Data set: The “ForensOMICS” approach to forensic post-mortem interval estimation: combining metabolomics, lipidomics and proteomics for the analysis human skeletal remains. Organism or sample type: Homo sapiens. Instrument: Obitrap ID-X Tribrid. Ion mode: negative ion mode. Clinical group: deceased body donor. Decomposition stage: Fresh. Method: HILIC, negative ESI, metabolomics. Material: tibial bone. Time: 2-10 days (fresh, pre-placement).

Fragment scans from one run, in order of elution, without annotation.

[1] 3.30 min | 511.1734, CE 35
93.8570 12
102.9562 29
222.2493 14
225.9980 21
228.0144 19
238.9302 14
333.0714 100
465.1682 71

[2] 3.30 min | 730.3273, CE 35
100.9337 69
115.9206 38
121.9183 26
158.9756 70
282.2515 24
393.7618 24
462.2875 94
552.3396 75
594.3828 46
684.4354 100

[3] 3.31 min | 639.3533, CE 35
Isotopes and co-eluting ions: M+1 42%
100.9330 100
106.0475 11
115.9200 50
158.9746 98
190.9170 12
210.2488 11
221.9615 11
370.7499 12
521.6219 14
572.7951 13

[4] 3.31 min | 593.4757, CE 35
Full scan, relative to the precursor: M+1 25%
112.9850 100
204.8866 18
281.2470 73
311.2212 47
400.0619 20
490.4623 23
593.4789 42

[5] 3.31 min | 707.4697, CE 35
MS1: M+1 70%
97.1233 96
104.9431 82
126.0044 80
263.7263 100
450.7657 96
468.5151 98

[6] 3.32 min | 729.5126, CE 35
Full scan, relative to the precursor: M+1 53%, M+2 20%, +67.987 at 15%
104.8934 21
135.8536 17
209.1174 14
213.1444 13
281.2490 100
283.2650 64
285.9624 14
714.1313 16

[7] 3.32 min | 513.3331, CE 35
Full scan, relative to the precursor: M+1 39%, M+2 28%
73.9867 73
95.1029 75
104.9231 93
104.9269 92
140.1222 100
240.9263 84
366.1813 81
369.1800 80

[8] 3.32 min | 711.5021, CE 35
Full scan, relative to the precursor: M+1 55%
86.0543 82
97.0205 81
144.1268 85
158.9653 78
281.1426 85
281.2477 100
306.2117 84
380.3742 84
426.5209 79
439.8958 90

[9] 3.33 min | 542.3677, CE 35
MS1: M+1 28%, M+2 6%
91.8955 80
95.1262 88
97.8845 89
105.0160 79
293.8841 100
322.9104 90

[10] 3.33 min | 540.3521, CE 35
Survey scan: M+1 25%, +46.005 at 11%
121.1648 99
139.8370 91
181.1871 97
472.3989 100

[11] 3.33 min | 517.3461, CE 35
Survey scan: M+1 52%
112.9849 100
134.9013 38
188.9283 37
244.8864 62
341.3051 47
358.2185 37
407.0125 37
419.3509 96
460.1175 34
479.3717 43

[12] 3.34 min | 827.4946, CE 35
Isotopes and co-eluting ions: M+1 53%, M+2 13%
100.9329 100
115.9198 49
129.0060 12
158.9744 87
263.8398 15
300.8339 17
785.5470 18

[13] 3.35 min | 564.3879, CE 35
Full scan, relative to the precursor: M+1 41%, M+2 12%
80.9445 33
84.0085 100
95.0915 45
286.2240 36
512.3696 44
551.1681 40

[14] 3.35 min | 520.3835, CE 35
105.0524 7
105.0591 8
111.9019 9
283.2627 100
376.0815 9

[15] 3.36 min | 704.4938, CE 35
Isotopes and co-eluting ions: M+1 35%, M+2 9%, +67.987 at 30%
150.8949 73
255.2328 93
268.2829 76
402.2356 91
481.0711 100
643.8028 77

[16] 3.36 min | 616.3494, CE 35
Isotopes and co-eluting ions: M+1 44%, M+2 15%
174.9552 8
283.2627 57
284.2662 18
285.2692 7
376.2390 12
413.2200 21
480.2953 28
481.2978 100
555.3146 12
571.3469 88

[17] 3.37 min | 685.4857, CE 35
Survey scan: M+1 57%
155.1063 36
174.9549 46
209.1168 43
255.2311 100
413.2193 79
481.2072 46
505.3169 32
507.3166 70
639.2213 33
639.4163 49

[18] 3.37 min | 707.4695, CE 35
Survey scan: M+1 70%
118.1299 84
127.0776 85
281.2480 100
513.0928 86
538.5762 97
670.7105 91

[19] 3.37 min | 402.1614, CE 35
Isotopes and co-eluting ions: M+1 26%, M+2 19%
83.9507 11
99.9252 19
118.8989 16
129.9754 25
147.8410 11
213.1018 12
232.9082 11
366.1862 14
380.2665 11
402.1614 100

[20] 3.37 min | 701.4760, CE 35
124.8393 42
208.1544 45
255.2324 100
302.6809 44
417.1881 48
461.4935 50

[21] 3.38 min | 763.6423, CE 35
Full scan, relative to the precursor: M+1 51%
104.9075 7
137.0598 30
193.0855 10
341.3038 43
368.8148 9
419.3505 66
479.3710 14
538.6169 10
627.5180 100
717.5667 57

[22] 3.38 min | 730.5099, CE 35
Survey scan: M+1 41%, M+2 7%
100.9335 10
281.2490 22
282.2522 20
283.2645 51
284.2679 25
341.9732 8
462.2879 83
552.3375 63
594.3844 59
684.4346 100

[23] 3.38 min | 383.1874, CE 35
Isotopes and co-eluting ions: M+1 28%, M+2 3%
84.9380 4
99.9250 10
100.9328 7
115.9198 4
116.9277 39
321.1875 1
339.1976 3
353.1768 2
371.1874 2
383.1874 100

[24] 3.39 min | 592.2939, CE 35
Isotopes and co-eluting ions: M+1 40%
100.0327 8
110.9750 10
226.0190 12
237.9581 9
251.9980 16
283.2628 26
326.0440 9
548.3052 22
589.7757 8
592.2945 100

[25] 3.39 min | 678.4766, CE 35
87.8812 76
289.2086 87
296.7860 81
343.7854 100
463.9474 91
595.4570 91
601.3568 83
635.6968 80
650.9113 93

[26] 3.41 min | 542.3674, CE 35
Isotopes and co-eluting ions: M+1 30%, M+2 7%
148.9105 31
211.0631 100
212.0908 34
283.7653 33
371.6760 36
406.9759 31
537.5934 28

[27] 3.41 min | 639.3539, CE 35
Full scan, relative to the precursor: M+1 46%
100.9329 100
115.9199 40
156.8890 3
158.9745 91
274.7970 4
363.9030 4
414.4442 3
428.1796 3
460.4335 4
574.3018 4

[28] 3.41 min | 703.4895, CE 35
94.9726 26
112.1535 26
191.0730 27
242.8607 27
255.2194 32
255.2330 100
271.3338 28
484.6990 27
635.3470 34
703.4964 47

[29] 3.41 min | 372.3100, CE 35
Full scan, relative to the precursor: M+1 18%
88.9876 95
104.8894 95
108.1297 100
223.7585 95
228.9085 100

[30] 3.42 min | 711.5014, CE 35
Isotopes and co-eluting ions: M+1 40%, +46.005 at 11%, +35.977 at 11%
117.9403 15
127.8545 21
155.1079 19
209.1180 17
281.2493 100
289.2959 15
294.0592 16
423.4856 15
514.0029 17
647.3367 25

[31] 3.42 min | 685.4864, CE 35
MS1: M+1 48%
155.1068 36
174.9549 31
183.0689 24
194.1228 27
209.1167 25
252.2866 25
255.2315 100
413.2192 77
481.2108 25
507.3178 85

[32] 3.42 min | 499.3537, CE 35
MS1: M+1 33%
97.9748 85
120.8664 77
134.9404 85
158.9770 100
213.0610 87
287.0638 82
293.7518 87

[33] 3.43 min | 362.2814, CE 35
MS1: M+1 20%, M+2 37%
61.9878 100
91.9219 35
96.9032 36
120.8368 39
219.9573 38
297.3142 47
302.9973 36

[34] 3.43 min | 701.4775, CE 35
86.1226 34
108.0796 36
184.1238 37
255.2330 100
541.3445 40
620.7411 43

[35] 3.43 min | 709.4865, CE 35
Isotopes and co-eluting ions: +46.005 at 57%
273.0209 95
309.2377 94
366.3467 100
424.8368 91
474.0661 93
534.3073 95

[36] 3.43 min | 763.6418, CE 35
137.0596 12
169.9774 11
185.8693 11
207.7948 11
341.3027 24
350.3059 11
419.3509 45
626.4793 12
627.5174 100
717.5670 46

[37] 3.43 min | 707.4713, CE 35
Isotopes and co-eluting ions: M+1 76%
83.1291 7
90.2902 7
91.2217 6
91.2321 6
91.8974 8
92.8246 7
173.4053 100
203.5737 6
273.7773 7

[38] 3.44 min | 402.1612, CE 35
74.0410 41
77.8915 45
129.9750 100
139.9365 42
167.9253 44
272.7787 51
348.1053 49
359.2635 46
390.0588 43

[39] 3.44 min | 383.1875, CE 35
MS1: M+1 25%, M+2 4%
84.9381 4
99.9250 13
100.9328 8
115.9200 4
116.9277 39
178.8966 2
339.1977 4
353.1761 2
371.1879 2
383.1876 100

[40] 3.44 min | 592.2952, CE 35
140.8905 42
283.2633 70
450.2016 45
592.2943 100

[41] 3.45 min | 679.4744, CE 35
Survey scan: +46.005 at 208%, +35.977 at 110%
112.3247 14
137.3641 14
147.2893 19
147.2982 22
147.3068 50
147.3177 51
147.3261 26
147.3352 17
147.3452 14
173.4043 100

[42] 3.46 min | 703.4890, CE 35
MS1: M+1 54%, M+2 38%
104.9057 100
180.2240 86
198.1275 64
319.8501 58
492.9251 88
559.9438 77
591.7823 76

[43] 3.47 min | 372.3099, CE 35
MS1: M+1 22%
72.0751 31
105.0600 40
112.9850 100
145.9188 42
199.0278 34
213.8399 34
323.2773 37

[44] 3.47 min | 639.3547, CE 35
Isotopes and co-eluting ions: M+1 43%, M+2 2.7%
100.9329 100
115.9200 43
158.9745 90
180.1260 4
209.2605 4
306.8386 6
348.8465 4
454.7651 5
469.4964 6
600.6691 5

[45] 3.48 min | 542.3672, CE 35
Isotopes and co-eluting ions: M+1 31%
131.8238 30
228.9366 30
278.7557 32
382.4373 29
408.3189 100

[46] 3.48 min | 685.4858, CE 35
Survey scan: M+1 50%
104.9580 89
104.9664 84
168.0705 89
276.2080 97
364.1961 75
446.6541 87
507.3160 100
515.6223 70

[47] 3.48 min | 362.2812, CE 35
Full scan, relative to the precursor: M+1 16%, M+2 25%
61.9878 100
104.8920 43
106.9715 27
111.8999 28
199.0635 24
253.8124 31
332.3915 29
355.7260 25

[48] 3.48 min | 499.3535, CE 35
71.9373 63
117.0993 66
132.8326 74
156.8463 77
158.9775 100
330.8708 67
476.5609 68
493.3446 78

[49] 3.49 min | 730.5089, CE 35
91.0221 19
100.9337 27
149.0098 33
158.9757 24
165.0410 100
223.0287 28
462.2878 37
552.3378 34
594.3861 28
684.4361 38

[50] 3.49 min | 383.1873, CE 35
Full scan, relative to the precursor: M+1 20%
99.9252 9
100.9329 10
105.9444 6
116.9278 22
178.8955 6
296.1882 5
340.9169 6
383.1881 100

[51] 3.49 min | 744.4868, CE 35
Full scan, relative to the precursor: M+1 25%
117.8843 69
144.1121 73
145.0401 65
146.0062 71
293.6963 87
327.8722 90
407.7870 100
429.4101 82
512.0602 94

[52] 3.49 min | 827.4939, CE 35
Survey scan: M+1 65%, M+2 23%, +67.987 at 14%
100.9329 61
115.9200 33
116.9126 19
158.9745 100
212.7876 25
245.7967 19
257.7802 21
361.3532 20
501.1370 21
565.5478 21

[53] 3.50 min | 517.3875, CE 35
109.1286 16
112.9849 100
155.0301 21
166.8877 17
244.8865 32
336.0768 20
374.8937 18
402.0201 21
419.3503 33
517.3882 60

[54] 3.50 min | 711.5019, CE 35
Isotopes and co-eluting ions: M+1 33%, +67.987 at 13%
84.0660 23
97.0965 25
140.9182 25
279.0172 29
281.2333 28
281.2490 100
293.0949 26
349.1188 26
647.4914 27

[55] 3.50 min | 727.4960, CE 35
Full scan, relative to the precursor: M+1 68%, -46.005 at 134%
98.1261 52
112.9856 76
123.9519 44
156.9400 40
267.0376 50
281.2486 100
283.2630 56
341.2444 42
681.4952 81

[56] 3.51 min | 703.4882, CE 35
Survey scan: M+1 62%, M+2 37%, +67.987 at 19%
166.0776 84
224.8298 73
294.9385 84
318.0244 68
472.4449 100

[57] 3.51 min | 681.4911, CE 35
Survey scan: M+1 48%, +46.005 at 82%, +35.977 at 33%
89.9021 33
125.0962 100
229.8180 36
240.8295 35
283.2624 60
527.3918 63
681.4973 82

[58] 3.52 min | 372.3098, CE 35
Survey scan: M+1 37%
63.9928 24
68.9182 27
68.9952 58
112.9847 100
128.1317 27
169.0360 25
222.9748 29
274.8618 22
306.3124 23
322.7850 25

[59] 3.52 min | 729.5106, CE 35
91.0220 24
149.0097 34
165.0410 100
223.0286 30
239.0596 12
270.1844 4
281.2485 4
283.2642 7
297.0463 6
313.0789 4

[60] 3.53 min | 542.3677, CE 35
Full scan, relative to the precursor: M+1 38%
136.9887 91
156.9593 94
215.2557 95
284.0203 88
322.9641 98
327.1656 100
335.9064 83

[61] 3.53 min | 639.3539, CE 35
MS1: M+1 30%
78.9294 21
79.0912 20
100.9329 94
115.9200 37
119.8420 21
158.9746 100
180.0027 18
184.2367 22
282.1651 22
361.0554 21

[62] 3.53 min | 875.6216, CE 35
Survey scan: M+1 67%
102.0761 44
181.1782 64
216.2234 70
233.1987 94
274.2096 80
276.9933 76
281.2467 88
418.4008 92
857.6071 100

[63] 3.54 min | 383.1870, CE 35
83.8905 37
90.0016 33
94.0550 33
116.9279 55
220.9390 37
280.1625 37
320.9325 42
383.1881 100

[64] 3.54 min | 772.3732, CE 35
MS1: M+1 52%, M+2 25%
100.9328 50
115.9200 29
158.9744 100
347.8586 21
377.6996 22
462.2846 47
519.6181 25
594.3803 76
715.4176 23
726.4754 34

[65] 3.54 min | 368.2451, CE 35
156.9980 16
165.9659 9
183.0500 13
199.0442 28
224.0756 50
251.9975 10
264.0337 9
268.0658 15
296.0967 41
324.0914 100

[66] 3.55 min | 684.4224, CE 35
105.0125 82
282.8049 81
306.8731 92
508.0374 81
536.9028 81
632.6780 100

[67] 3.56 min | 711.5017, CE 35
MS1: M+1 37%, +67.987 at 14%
85.9126 36
108.0049 36
122.0574 40
219.1183 47
281.2481 100
681.3738 39
701.0940 40

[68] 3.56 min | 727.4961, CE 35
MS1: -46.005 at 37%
94.0167 33
112.9855 51
140.8939 33
168.0894 31
189.0713 36
281.2489 100
334.2766 35
462.8489 33
484.4360 32
494.7075 32

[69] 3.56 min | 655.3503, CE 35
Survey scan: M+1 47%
100.9330 67
115.9199 52
158.9745 100
217.8873 15
239.7332 16
312.7479 19
386.3126 16
581.0005 18
640.7459 17

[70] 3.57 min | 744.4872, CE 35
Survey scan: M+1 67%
104.9894 62
175.7848 87
244.0094 100
297.7257 94
314.3777 84
466.3853 88
591.8874 92

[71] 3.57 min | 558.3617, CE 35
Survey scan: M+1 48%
138.9328 98
141.9869 87
148.8413 90
198.2310 84
205.2121 94
489.5672 100

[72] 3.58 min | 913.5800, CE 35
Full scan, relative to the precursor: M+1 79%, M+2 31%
93.9486 5
108.8424 5
257.1534 24
295.7803 8
521.0096 10
558.8737 10
675.6417 9
913.5783 100

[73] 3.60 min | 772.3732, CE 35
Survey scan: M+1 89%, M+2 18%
100.9329 98
115.9200 75
158.9745 95
187.1813 27
353.6638 34
362.3541 32
462.2827 52
489.5197 29
594.3799 100
726.4764 40

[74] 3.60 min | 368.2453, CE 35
172.1728 13
181.0351 14
183.0499 15
199.0445 25
200.7678 12
224.0758 59
268.0653 29
284.8498 13
296.0965 55
324.0915 100

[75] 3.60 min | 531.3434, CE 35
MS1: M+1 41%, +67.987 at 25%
75.0203 75
85.0648 90
231.0997 100
277.2083 84
357.9748 87
383.1334 87

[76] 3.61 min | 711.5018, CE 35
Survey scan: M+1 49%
84.1045 86
174.9559 83
231.9391 81
281.2481 92
295.2620 76
417.3896 100
520.4791 86
604.8284 99

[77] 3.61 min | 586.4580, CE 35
77.0245 59
101.0961 59
159.8103 60
274.9981 72
334.1088 67
395.0866 69
480.2947 77
505.0041 63
540.3502 100

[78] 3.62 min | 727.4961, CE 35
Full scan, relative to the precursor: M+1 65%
112.9853 77
214.0667 32
281.2491 100
285.7812 41
428.8471 47
449.4787 40
601.1510 36
632.9773 36

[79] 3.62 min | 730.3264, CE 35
100.9334 63
158.9751 53
165.0401 23
327.3719 22
361.9171 25
462.2888 89
552.3386 100
570.4155 22
594.3848 68
684.4361 55

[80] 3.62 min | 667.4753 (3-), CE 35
173.4005 84
173.4103 100
181.3953 11
260.2455 13
475.7179 14
945.2389 17
1481.0181 15

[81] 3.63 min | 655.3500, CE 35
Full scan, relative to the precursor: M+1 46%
100.9331 75
132.1770 71
158.9748 100
168.8891 67
496.6739 68
548.2212 67
550.4404 81

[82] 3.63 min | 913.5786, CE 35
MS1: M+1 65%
199.0999 2
257.1528 22
261.3088 2
374.1089 3
605.3824 11
683.3644 2
705.2175 3
735.4676 3
863.1243 3
913.5786 100

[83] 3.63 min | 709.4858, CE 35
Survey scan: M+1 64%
112.9854 100
132.8824 86
136.1535 83
143.0782 77
274.9670 73
334.9407 77
523.1664 92
596.5928 81
641.1267 86

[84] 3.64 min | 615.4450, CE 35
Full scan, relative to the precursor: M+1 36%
79.9772 83
124.8860 99
132.9429 98
145.0970 95
196.1987 99
280.0760 90
497.8813 100

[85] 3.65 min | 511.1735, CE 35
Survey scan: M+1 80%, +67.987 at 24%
102.9561 29
112.9848 21
186.9770 16
201.2105 15
238.9296 25
260.8814 32
333.0717 100
375.0900 17
401.3316 19
465.1688 61

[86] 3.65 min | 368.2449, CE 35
116.1332 9
183.0502 10
199.0446 22
223.2278 9
224.0757 57
251.9961 11
268.0655 16
296.0969 48
324.0915 100

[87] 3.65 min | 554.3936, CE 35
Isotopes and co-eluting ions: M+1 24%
100.9329 7
126.0305 7
163.8690 5
272.9436 5
293.9370 6
554.3941 100

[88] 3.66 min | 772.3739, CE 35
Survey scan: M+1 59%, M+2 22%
100.9328 60
115.9199 53
158.9743 100
243.0654 31
345.3900 27
413.2863 27
462.2857 37
594.3810 84
726.4768 43
735.2748 27

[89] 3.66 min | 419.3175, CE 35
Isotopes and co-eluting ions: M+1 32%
89.0238 100
105.0208 32
120.1217 22
148.9566 23
160.0603 20
166.0626 22
176.8042 21
216.9428 31
357.2796 52
375.2719 30

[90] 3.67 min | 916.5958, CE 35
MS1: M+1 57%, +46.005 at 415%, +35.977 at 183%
137.0533 12
171.9088 13
204.9782 13
212.8529 15
273.9879 14
277.1791 18
393.7725 18
422.8882 16
529.2604 21
916.5957 100

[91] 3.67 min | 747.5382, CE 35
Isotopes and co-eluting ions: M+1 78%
94.0128 29
98.1250 28
148.0544 36
178.1525 43
186.9779 44
449.4104 62
593.5708 49
718.9772 54
747.5407 100

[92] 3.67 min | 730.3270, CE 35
100.9336 60
115.9205 25
158.9756 64
210.9560 19
305.1630 19
462.2874 93
552.3392 65
594.3861 51
684.4366 100

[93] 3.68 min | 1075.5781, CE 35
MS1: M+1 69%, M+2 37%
104.9263 42
104.9397 54
138.9152 61
158.9748 97
226.0472 84
293.0406 81
531.6789 83
944.4174 100

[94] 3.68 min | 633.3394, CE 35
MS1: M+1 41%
195.8550 80
227.0013 77
280.8487 89
331.3456 81
574.6557 100

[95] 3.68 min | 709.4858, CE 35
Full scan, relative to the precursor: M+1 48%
104.9600 100
122.8597 62
163.9825 70
294.9734 69
383.9779 76

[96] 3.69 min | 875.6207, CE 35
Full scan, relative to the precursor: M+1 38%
159.8861 77
290.0241 84
364.8149 76
524.8790 89
554.3159 86
626.2390 100
713.9763 85
765.7106 78
805.5947 86
870.7759 85

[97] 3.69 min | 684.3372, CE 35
95.0640 28
99.0892 31
112.9847 100
176.1658 31
257.1466 38
393.6802 32
483.4518 30
506.3206 78
633.7236 32
638.4157 43

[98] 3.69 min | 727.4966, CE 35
112.9855 72
150.0120 50
186.8587 43
203.1124 43
237.1692 49
281.2486 100
322.9467 48
328.7982 44
459.2802 50
552.0997 49

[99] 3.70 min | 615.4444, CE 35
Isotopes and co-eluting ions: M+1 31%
200.9917 95
202.0355 78
216.8980 93
238.9088 92
366.6825 86
518.7111 100
588.4197 98

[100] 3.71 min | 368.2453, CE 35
114.9507 14
156.9975 18
183.0498 16
199.0443 26
224.0758 59
251.9979 12
266.0131 12
268.0667 20
296.0968 46
324.0914 100
